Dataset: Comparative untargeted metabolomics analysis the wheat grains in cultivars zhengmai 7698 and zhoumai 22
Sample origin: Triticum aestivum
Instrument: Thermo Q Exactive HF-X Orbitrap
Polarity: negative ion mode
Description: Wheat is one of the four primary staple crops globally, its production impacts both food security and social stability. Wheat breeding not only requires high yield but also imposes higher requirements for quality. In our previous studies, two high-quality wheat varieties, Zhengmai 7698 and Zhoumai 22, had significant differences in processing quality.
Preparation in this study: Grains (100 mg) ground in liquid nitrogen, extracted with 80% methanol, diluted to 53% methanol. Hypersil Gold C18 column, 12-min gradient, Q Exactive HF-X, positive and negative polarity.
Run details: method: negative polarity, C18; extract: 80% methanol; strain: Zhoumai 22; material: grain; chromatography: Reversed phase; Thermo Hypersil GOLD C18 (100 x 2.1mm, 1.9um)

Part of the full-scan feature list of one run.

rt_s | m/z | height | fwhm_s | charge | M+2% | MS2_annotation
678 | 112.984 | 5.2e7 | 8 | - | - |
679 | 609.558 | 1.4e7 | 11 | 1 | - |
681 | 115.920 | 4.5e7 | 50 | - | - |
681 | 116.927 | 2.6e7 | 35 | - | - |
681 | 130.943 | 1.9e7 | 50 | - | - |
681 | 132.922 | 1.1e7 | 35 | - | - |
683 | 833.520 | 5.5e7 | 24 | 1 | 15 | C43H79O13P [M-H]-
683 | 582.881 | 1.1e7 | 12 | 1 | 5 |
685 | 514.893 | 1.5e7 | 13 | 1 | 4 |
686 | 446.906 | 1.8e7 | 14 | 1 | - |
687 | 378.919 | 3.4e7 | 18 | - | - |
689 | 644.852 | 1.1e7 | 14 | 1 | - |
692 | 508.876 | 2.8e7 | 23 | 1 | - |
692 | 576.864 | 1.7e7 | 17 | - | - |
692 | 706.823 | 1.1e7 | 19 | 1 | - |
692 | 802.561 | 1.5e7 | 22 | 1 | 16 |
698 | 570.847 | 3.3e7 | 20 | - | - |
698 | 638.835 | 2.0e7 | 21 | 1 | 7 |
699 | 714.553 | 1.3e7 | 10 | - | - | C40H77NO9 [M-H]-
703 | 632.818 | 1.6e7 | 17 | 1 | - |
703 | 160.976 | 6.0e7 | 26 | - | - |
703 | 747.519 | 1.0e7 | 28 | 1 | 12 |
704 | 502.860 | 3.8e7 | 19 | 1 | - |
704 | 700.805 | 1.4e7 | 18 | 1 | - |
704 | 564.830 | 1.2e7 | 16 | 1 | - |
705 | 434.872 | 5.1e7 | 18 | - | - |
710 | 162.838 | 2.0e7 | 3 | - | - |
712 | 110.975 | 1.3e8 | 5 | 1 | 6 |
712 | 164.927 | 4.8e7 | 6 | 1 | 33 |
712 | 160.841 | 3.7e7 | 4 | - | - |
712 | 162.838 | 3.4e7 | 3 | - | - |
712 | 240.934 | 2.1e7 | 6 | 1 | 6 |
712 | 164.835 | 1.1e7 | 4 | - | - |
712 | 294.885 | 2.3e7 | 8 | 1 | 34 |
712 | 170.870 | 1.1e7 | 6 | - | - |
712 | 126.880 | 1.1e7 | 7 | - | - |
719 | 112.984 | 1.9e7 | 5 | - | - |
